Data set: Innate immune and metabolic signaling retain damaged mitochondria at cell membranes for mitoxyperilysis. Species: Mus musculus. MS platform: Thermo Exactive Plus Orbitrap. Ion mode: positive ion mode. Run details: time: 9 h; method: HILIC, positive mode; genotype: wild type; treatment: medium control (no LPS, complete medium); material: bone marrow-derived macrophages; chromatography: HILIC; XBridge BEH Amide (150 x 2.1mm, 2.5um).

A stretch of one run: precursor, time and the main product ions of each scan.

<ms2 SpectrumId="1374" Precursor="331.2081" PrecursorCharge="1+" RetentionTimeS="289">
<Mz>331.2084</Mz>
<h>100.0</h>
</ms2>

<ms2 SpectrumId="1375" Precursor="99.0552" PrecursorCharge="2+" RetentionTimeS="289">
<Mz>53.0389 54.0341 55.0182 55.0374 55.0546 56.0498 57.0450 58.0290 58.0528 58.0654 67.0543 71.0492 71.0605 72.0444 79.0542 81.0447 81.0699 82.0417 82.0481 82.0651 99.0553</Mz>
<h>1.9 1.2 2.5 0.8 0.9 9.1 24.4 39.6 2.9 7.2 1.1 6.8 5.0 16.6 3.5 1.9 7.2 2.1 13.3 7.4 100.0</h>
</ms2>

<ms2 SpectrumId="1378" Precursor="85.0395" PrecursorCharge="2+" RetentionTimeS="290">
<Mz>67.0543 68.0496 85.0396</Mz>
<h>0.5 0.8 100.0</h>
</ms2>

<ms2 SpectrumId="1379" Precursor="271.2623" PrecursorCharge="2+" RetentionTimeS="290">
<Mz>55.0546 57.0702 59.0494 67.0543 69.0700 71.0492 71.0856 73.0648 74.0601 79.0542 81.0699 83.0491 83.0855 85.0648 85.1012 89.0597 93.0699 95.0855 97.0648 97.1012 101.0598 103.0753 107.0855 109.1012 111.0804 111.1169 117.0910 121.1012 125.0961 131.1067 135.1168 139.1117 145.1223 149.1324 197.1148 271.2628</Mz>
<h>19.8 100.0 8.5 6.6 40.4 6.4 55.7 11.2 3.2 3.2 13.4 4.1 31.5 4.5 25.7 9.4 6.7 13.5 8.5 19.3 3.9 56.7 6.0 6.6 5.8 4.7 28.6 6.9 5.6 8.4 6.0 3.6 3.7 3.3 3.6 42.6</h>
</ms2>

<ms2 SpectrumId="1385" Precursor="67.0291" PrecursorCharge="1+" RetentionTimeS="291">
<Mz>65.0387 67.0292</Mz>
<h>0.6 100.0</h>
</ms2>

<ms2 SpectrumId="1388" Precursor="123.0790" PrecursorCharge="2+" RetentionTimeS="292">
<Mz>82.0525 123.0799</Mz>
<h>100.0 10.3</h>
</ms2>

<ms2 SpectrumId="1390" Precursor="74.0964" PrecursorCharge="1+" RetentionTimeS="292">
<Mz>74.0600 74.0964</Mz>
<h>0.9 100.0</h>
</ms2>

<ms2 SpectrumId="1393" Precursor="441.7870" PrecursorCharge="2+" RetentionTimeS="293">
<Mz>62.0602 67.0543 81.0699 84.0808 95.0855 102.0913 103.0947 115.0389 123.1168 128.1070 159.0652 166.1590 184.1333 184.1697 193.1386 202.1074 216.1229 217.1264 228.1230 234.1774 242.1385 245.1494 284.1852 285.1792 302.1959 324.2162 334.7271 385.2692 402.2114 485.2855 585.3743 699.4037</Mz>
<h>6.5 2.2 14.5 9.5 2.7 100.0 2.3 4.5 41.8 5.2 8.3 3.3 2.5 2.3 2.7 33.1 46.1 2.2 2.1 7.7 2.4 2.1 16.5 5.0 3.8 3.6 7.9 3.9 2.1 11.3 5.8 3.8</h>
</ms2>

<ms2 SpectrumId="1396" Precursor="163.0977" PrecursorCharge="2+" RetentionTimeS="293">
<Mz>54.0342 55.0546 57.0702 81.0447 82.0525 89.0597 107.0703 122.0474 122.0712 123.0790 136.0868 140.0818 163.0978</Mz>
<h>100.0 4.2 13.2 72.2 4.4 12.1 2.3 5.5 62.3 3.8 3.6 6.1 33.0</h>
</ms2>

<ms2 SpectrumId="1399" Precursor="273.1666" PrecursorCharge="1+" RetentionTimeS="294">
<Mz>273.1668</Mz>
<h>100.0</h>
</ms2>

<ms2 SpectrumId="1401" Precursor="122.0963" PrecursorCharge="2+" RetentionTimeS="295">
<Mz>54.0341 79.0542 81.0448 122.0964</Mz>
<h>1.1 0.5 1.0 100.0</h>
</ms2>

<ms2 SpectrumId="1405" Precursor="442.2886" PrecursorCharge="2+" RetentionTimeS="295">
<Mz>62.0602 67.0543 81.0699 84.0808 95.0855 102.0913 103.0947 115.0390 123.1168 124.1202 128.1069 145.0496 159.0652 166.1590 193.1386 202.1074 203.1108 216.1229 217.1263 234.1774 234.6790 242.1386 245.1490 284.1852 285.1803 285.1891 302.1957 324.2166 334.7270 335.2285 385.2689 485.2856 486.2889 585.3741 586.3773 699.4042</Mz>
<h>6.7 2.2 14.6 12.4 2.8 100.0 7.3 4.2 39.6 6.0 4.2 2.1 7.7 3.0 2.6 31.8 4.4 43.0 7.6 6.8 3.8 2.3 2.3 14.1 3.5 2.1 3.8 3.2 4.6 4.4 3.4 8.0 4.6 3.1 2.7 2.1</h>
</ms2>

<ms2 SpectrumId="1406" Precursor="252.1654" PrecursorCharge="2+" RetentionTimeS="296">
<Mz>57.0338 57.0702 59.0494 60.0527 62.0602 62.9998 80.0261 81.0699 84.0808 85.0648 95.0855 102.0913 103.0947 120.0575 121.0607 123.1168 124.1202 128.1069 146.0730</Mz>
<h>2.2 2.3 39.6 12.6 9.0 4.0 20.1 20.6 2.7 3.9 3.8 82.3 2.8 100.0 2.4 59.8 3.3 3.0 3.9</h>
</ms2>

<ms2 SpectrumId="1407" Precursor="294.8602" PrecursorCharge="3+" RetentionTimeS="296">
<Mz>62.0602 67.0543 81.0699 83.0855 84.0808 85.0648 95.0855 97.1012 99.0441 102.0914 103.0753 109.1013 114.5651 115.0390 123.1168 128.1069 133.0649 143.0941 145.0496 159.0653 164.6095 184.1334 193.1385 193.6402 202.1074 216.1229 227.1387 228.1226 245.1493 245.2260 250.1541 284.1854 302.1957 324.2165 345.2378 416.2282</Mz>
<h>13.0 6.9 41.1 5.7 9.9 8.3 11.7 5.6 7.9 100.0 10.3 6.2 5.6 6.2 99.8 4.7 8.8 40.0 12.2 15.4 7.4 7.1 37.0 7.0 71.0 49.3 4.8 5.2 9.1 7.7 13.7 7.5 33.7 10.4 15.4 7.6</h>
</ms2>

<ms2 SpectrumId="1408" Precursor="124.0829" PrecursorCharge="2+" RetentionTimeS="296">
<Mz>67.0543 82.0526 83.0240 83.0560 83.0603 109.1012</Mz>
<h>27.7 17.2 14.3 29.8 100.0 82.6</h>
</ms2>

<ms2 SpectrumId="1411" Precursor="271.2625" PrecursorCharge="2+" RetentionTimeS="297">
<Mz>55.0545 57.0338 57.0702 59.0494 67.0543 69.0700 71.0492 71.0856 73.0648 79.0543 81.0699 83.0491 83.0855 85.0647 85.1012 89.0596 93.0699 95.0855 97.0648 97.1012 101.0597 103.0753 107.0855 109.1012 111.0804 111.1168 113.0596 117.0910 121.1011 125.0961 131.1067 135.1168 139.1116 149.1325 197.1149 271.2627</Mz>
<h>22.2 2.8 100.0 10.1 7.8 40.7 7.4 56.4 10.3 2.9 11.3 4.4 34.3 3.1 24.7 11.7 5.7 12.3 10.7 20.1 6.3 51.0 6.0 6.5 5.7 4.4 3.2 28.5 8.3 5.1 8.4 6.4 3.4 4.4 2.8 41.7</h>
</ms2>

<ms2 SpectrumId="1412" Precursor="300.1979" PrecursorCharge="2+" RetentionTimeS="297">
<Mz>58.0653 62.0602 67.0543 81.0699 84.0807 95.0855 99.0440 102.0913 103.0946 115.0390 123.1168 124.1201 128.1069 145.0494 159.0652 176.0918 184.1694 193.1385 193.6401 202.1073 203.1106 216.1228 217.1262 228.1228 300.1980 302.1956 324.2162 345.2377 416.2274 424.3046</Mz>
<h>2.9 21.5 2.1 16.7 6.6 2.9 6.1 100.0 3.2 6.5 59.3 3.6 3.7 3.3 14.5 2.9 2.4 58.5 8.7 45.5 2.0 45.7 2.2 2.0 3.0 19.3 11.8 5.4 7.6 2.1</h>
</ms2>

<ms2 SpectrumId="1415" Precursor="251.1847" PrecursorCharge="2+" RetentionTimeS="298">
<Mz>57.0338 59.0494 117.0910</Mz>
<h>5.9 100.0 5.2</h>
</ms2>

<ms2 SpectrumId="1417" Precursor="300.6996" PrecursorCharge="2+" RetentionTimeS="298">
<Mz>57.0701 58.0654 62.0602 67.0543 81.0698 84.0807 95.0854 99.0440 102.0913 103.0946 115.0389 123.1167 124.1201 128.1069 145.0495 159.0651 176.0917 193.1384 193.6401 202.1073 203.1108 206.1462 216.1228 217.1262 303.1990 324.2161 325.2197 345.2377 416.2271 417.2304</Mz>
<h>2.1 2.7 19.8 2.4 16.4 6.6 2.7 6.2 100.0 7.2 7.4 57.6 8.2 4.3 3.5 14.3 3.3 46.9 18.6 40.0 5.7 2.2 40.8 7.3 5.4 9.6 2.7 4.3 6.7 2.6</h>
</ms2>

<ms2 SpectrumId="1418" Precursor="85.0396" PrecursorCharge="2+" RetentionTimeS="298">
<Mz>68.0496 85.0396</Mz>
<h>0.6 100.0</h>
</ms2>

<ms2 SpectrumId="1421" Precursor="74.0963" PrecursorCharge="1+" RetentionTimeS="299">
<Mz>74.0600 74.0964</Mz>
<h>2.1 100.0</h>
</ms2>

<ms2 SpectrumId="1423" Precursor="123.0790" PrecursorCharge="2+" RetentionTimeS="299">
<Mz>82.0526 123.0802</Mz>
<h>100.0 11.2</h>
</ms2>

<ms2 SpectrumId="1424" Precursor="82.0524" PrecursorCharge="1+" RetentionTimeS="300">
<Mz>54.0342 55.0375 82.0525</Mz>
<h>50.6 87.8 100.0</h>
</ms2>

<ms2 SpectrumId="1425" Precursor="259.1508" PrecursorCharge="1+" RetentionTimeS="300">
<Mz>259.1512</Mz>
<h>100.0</h>
</ms2>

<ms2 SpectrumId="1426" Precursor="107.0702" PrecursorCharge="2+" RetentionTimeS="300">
<Mz>63.0442 66.0340 79.0543 89.0597 91.0542 105.0700 109.0649 119.0605</Mz>
<h>3.2 100.0 8.2 18.8 20.3 5.8 3.2 6.3</h>
</ms2>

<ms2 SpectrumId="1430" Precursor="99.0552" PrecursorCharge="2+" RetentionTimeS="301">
<Mz>53.0025 53.0389 54.0341 55.0375 55.0545 56.0497 57.0450 58.0290 58.0528 58.0654 69.0699 70.0652 71.0492 71.0603 71.0684 72.0444 79.0542 81.0699 82.0417 82.0480 82.0651 99.0553 117.9946</Mz>
<h>1.4 0.9 1.2 1.1 0.9 4.0 25.2 43.8 1.9 7.3 1.1 1.0 7.6 1.6 1.0 18.3 4.4 7.4 1.2 9.2 6.5 100.0 0.9</h>
</ms2>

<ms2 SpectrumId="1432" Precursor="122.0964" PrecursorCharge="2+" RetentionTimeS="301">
<Mz>54.0342 68.0496 81.0209 81.0447 82.0526 95.0604 107.0729 122.0964</Mz>
<h>3.7 0.6 0.7 2.9 0.7 1.1 0.6 100.0</h>
</ms2>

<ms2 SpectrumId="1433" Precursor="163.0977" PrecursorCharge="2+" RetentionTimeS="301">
<Mz>54.0342 55.0546 57.0702 81.0447 82.0525 89.0597 101.0961 122.0474 122.0713 123.0792 136.0871 140.0820 163.0978</Mz>
<h>100.0 5.3 13.5 70.1 4.4 13.4 2.5 4.6 56.1 3.6 4.9 5.6 28.7</h>
</ms2>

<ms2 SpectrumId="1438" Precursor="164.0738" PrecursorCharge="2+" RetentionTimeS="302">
<Mz>54.0342 55.0375 56.0498 61.0109 81.0447 82.0287 82.0481 82.0525 84.0444 87.0263 88.0393 104.0528 116.0706 122.0712 123.0746 147.0474 164.0739</Mz>
<h>16.0 8.5 64.9 27.8 9.5 2.4 7.5 2.2 5.1 11.1 7.5 100.0 13.6 4.4 8.2 33.4 6.5</h>
</ms2>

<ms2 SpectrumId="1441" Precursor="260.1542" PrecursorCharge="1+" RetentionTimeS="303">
<Mz>260.1546</Mz>
<h>100.0</h>
</ms2>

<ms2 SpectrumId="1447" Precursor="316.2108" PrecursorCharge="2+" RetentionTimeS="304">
<Mz>62.0603 81.0699 84.0808 102.0913 115.0390 123.1168 128.1070 159.0652 176.0917 216.1229 316.2113</Mz>
<h>6.7 5.2 2.9 100.0 5.0 26.7 4.1 2.9 4.2 13.4 16.4</h>
</ms2>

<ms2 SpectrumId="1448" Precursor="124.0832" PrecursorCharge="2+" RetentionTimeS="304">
<Mz>82.0526 83.0240 83.0560 83.0604 124.0870</Mz>
<h>1.0 0.8 1.6 4.4 100.0</h>
</ms2>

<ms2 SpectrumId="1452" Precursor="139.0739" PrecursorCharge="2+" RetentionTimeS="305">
<Mz>55.0546 56.0498 57.0212 57.0451 57.0531 57.0702 58.0290 68.9972 69.0336 69.0700 70.0652 79.0543 81.0448 81.0699 83.0491 83.0855 93.0699 94.0651 95.0855 96.0807 97.0649 97.0761 97.1012 98.0475 98.0712 98.0965 110.0838 111.0077 111.0805 111.0917 121.1012 122.0712 122.0964 124.0996 139.0750</Mz>
<h>3.9 6.1 19.4 4.9 2.5 3.2 11.9 10.3 2.6 4.8 7.0 4.2 4.8 6.5 2.2 2.6 11.2 2.0 8.6 6.2 29.0 31.8 2.4 100.0 5.1 27.0 4.3 7.0 5.1 30.9 36.9 5.1 4.8 4.8 41.4</h>
</ms2>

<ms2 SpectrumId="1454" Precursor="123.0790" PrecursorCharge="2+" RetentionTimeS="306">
<Mz>82.0526 123.0803</Mz>
<h>100.0 14.2</h>
</ms2>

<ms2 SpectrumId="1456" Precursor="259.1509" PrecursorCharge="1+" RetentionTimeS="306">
<Mz>259.1513</Mz>
<h>100.0</h>
</ms2>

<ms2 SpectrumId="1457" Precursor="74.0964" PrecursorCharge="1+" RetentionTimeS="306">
<Mz>74.0601 74.0965</Mz>
<h>0.9 100.0</h>
</ms2>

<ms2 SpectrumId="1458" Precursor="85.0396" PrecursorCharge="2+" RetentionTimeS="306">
<Mz>68.0495 85.0396</Mz>
<h>0.5 100.0</h>
</ms2>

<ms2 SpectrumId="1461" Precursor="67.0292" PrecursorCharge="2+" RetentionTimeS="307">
<Mz>65.0387 67.0292</Mz>
<h>0.7 100.0</h>
</ms2>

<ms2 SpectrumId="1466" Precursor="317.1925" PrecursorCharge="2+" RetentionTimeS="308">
<Mz>62.0603 81.0699 82.0732 84.0808 102.0913 103.0947 115.0390 116.0424 123.1168 124.1202 128.1069 129.1102 317.1920</Mz>
<h>8.8 4.9 2.3 2.1 100.0 44.1 4.8 2.2 17.7 21.5 3.6 2.2 51.2</h>
</ms2>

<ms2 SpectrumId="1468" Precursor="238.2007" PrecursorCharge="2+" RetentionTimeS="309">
<Mz>57.0338 59.0494 60.0528 100.0393 103.0755 104.0786 117.0911 182.0929</Mz>
<h>4.5 100.0 26.8 9.2 6.5 3.0 6.8 4.8</h>
</ms2>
